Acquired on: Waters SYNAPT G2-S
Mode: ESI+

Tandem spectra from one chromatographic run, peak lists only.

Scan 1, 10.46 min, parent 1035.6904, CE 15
ProductMz,rel. int.
352.212,80
645.418,52
873.890,53
908.035,100
908.280,57
921.123,73
961.766,58
1006.895,51
1014.658,65
1027.333,49

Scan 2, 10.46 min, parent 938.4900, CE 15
ProductMz,rel. int.
725.084,83
770.996,62
866.291,61
892.311,74
896.495,85
906.141,76
929.222,100
929.473,61
932.606,66
935.560,73

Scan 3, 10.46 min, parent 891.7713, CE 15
ProductMz,rel. int.
590.750,72
766.046,72
798.389,100
801.424,67
809.208,64
818.517,59
836.877,67
849.323,65
868.989,59
874.784,70

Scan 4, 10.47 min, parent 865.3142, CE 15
ProductMz,rel. int.
551.788,93
568.283,100
734.236,80
783.942,80
789.488,65
805.773,73
848.558,59
852.359,56
852.608,95
857.558,96

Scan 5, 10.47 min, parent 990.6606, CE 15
ProductMz,rel. int.
667.610,49
812.807,48
833.637,100
861.070,70
879.297,40
951.726,62
951.787,46
962.915,39
963.006,46
981.324,75

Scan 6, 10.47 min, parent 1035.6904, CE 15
ProductMz,rel. int.
584.382,71
710.728,94
852.439,100
889.555,61
930.578,77
951.552,98
996.948,97
997.573,71
1028.756,64
1031.458,75

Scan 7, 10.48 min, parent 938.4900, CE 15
ProductMz,rel. int.
703.826,66
714.757,71
715.398,75
744.162,73
760.259,63
808.960,62
811.868,59
933.288,90
933.696,100
935.728,81

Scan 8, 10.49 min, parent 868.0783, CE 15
ProductMz,rel. int.
57.026,50
63.095,69
127.979,76
225.243,72
668.451,61
756.743,92
789.802,94
813.364,56
849.385,87
859.556,100

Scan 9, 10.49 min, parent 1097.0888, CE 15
ProductMz,rel. int.
138.127,100
313.356,18
768.306,22
786.403,18
790.840,18
858.135,25
1006.834,31
1032.957,17
1057.440,22
1083.772,25

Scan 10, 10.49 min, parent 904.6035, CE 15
ProductMz,rel. int.
401.254,62
527.719,91
603.197,89
637.610,82
758.007,71
826.315,71
832.227,76
892.080,99
894.799,100
897.089,86

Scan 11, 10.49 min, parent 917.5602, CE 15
ProductMz,rel. int.
84.045,31
275.980,36
283.269,100
832.962,89
844.539,35
848.933,35
852.509,50
879.360,31
886.849,34
893.461,39

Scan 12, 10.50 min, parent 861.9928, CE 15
ProductMz,rel. int.
116.089,68
218.009,71
714.371,100
727.641,73
745.395,90
785.798,97
824.965,81
830.623,70
838.598,91
845.041,68

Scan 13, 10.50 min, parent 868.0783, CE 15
ProductMz,rel. int.
86.097,80
637.158,65
654.861,88
804.056,68
804.372,75
810.389,100
812.893,63
819.545,57
822.643,75
830.379,82

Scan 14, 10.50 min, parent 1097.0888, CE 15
ProductMz,rel. int.
321.673,42
869.355,38
881.277,56
899.955,100
901.471,37
947.167,38
972.461,47
1051.304,44
1088.072,38
1094.245,46

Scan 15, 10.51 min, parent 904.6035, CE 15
ProductMz,rel. int.
211.185,79
660.461,52
710.941,56
738.051,53
755.397,70
816.411,100
848.859,61
854.597,63
881.949,60
892.370,57

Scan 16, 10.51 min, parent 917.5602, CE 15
ProductMz,rel. int.
737.424,69
749.785,74
761.420,82
785.096,74
796.957,75
798.275,100
853.269,93
855.810,94
867.964,79
909.459,73

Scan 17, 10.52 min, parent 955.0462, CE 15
ProductMz,rel. int.
114.854,81
136.871,88
448.238,59
810.264,79
846.512,77
853.099,68
872.455,87
912.645,80
931.142,100
945.934,85

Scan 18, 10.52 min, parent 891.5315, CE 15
ProductMz,rel. int.
665.463,37
721.365,61
782.404,38
797.697,36
811.441,37
816.694,36
826.132,100
858.004,35
867.275,37
889.734,38

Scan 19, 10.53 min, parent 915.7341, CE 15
ProductMz,rel. int.
730.904,48
779.544,44
794.788,58
809.736,50
878.525,97
900.904,39
907.399,100
907.618,44
912.733,53
912.844,40

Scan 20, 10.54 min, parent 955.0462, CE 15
ProductMz,rel. int.
332.740,54
840.469,63
853.241,100
879.107,80
901.370,45
908.104,45
933.055,41
937.617,46
946.280,56
948.587,44

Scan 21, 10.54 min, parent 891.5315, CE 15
ProductMz,rel. int.
86.096,92
769.391,69
784.854,82
785.242,77
839.414,66
840.475,83
840.872,68
857.424,71
868.286,100
877.365,74

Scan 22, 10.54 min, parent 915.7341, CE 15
ProductMz,rel. int.
613.371,56
744.504,59
771.752,55
834.086,54
844.763,88
901.863,100
910.644,59
912.630,61
913.475,69
913.583,56

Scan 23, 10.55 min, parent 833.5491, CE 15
ProductMz,rel. int.
129.101,36
557.390,100
575.451,33
716.367,40
721.380,35
751.354,53
755.373,35
775.776,39
809.448,37
833.556,61

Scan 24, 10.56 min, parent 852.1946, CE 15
ProductMz,rel. int.
236.743,54
414.207,66
599.344,67
761.163,100
792.042,50
793.088,50
819.678,75
825.637,57
831.148,85
841.788,94

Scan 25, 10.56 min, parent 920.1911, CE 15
ProductMz,rel. int.
683.543,37
764.277,30
765.861,37
816.086,31
824.192,37
841.748,100
855.209,30
881.772,30
898.060,60
918.462,71

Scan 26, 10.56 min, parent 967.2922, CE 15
ProductMz,rel. int.
166.809,49
266.951,100
459.734,44
763.885,45
846.511,57
847.603,47
858.068,66
876.647,57
903.172,85
924.274,45

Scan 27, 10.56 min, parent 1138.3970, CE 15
ProductMz,rel. int.
836.954,77
941.103,43
957.216,55
974.953,93
989.191,50
1055.022,100
1088.212,48
1099.019,50
1110.730,85
1114.458,45

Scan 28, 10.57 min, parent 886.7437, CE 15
ProductMz,rel. int.
702.777,23
712.241,24
808.605,28
839.559,29
856.327,31
857.318,21
863.279,24
866.713,100
884.253,29
884.569,30

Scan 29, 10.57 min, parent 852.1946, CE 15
ProductMz,rel. int.
70.065,69
618.145,54
678.371,58
713.963,53
752.222,64
778.539,100
784.383,67
796.765,71
811.339,62
849.466,96

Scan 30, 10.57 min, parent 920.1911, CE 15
ProductMz,rel. int.
232.826,93
422.490,40
658.193,67
746.885,44
853.429,68
889.899,35
899.261,100
900.324,35
917.005,34
918.331,44
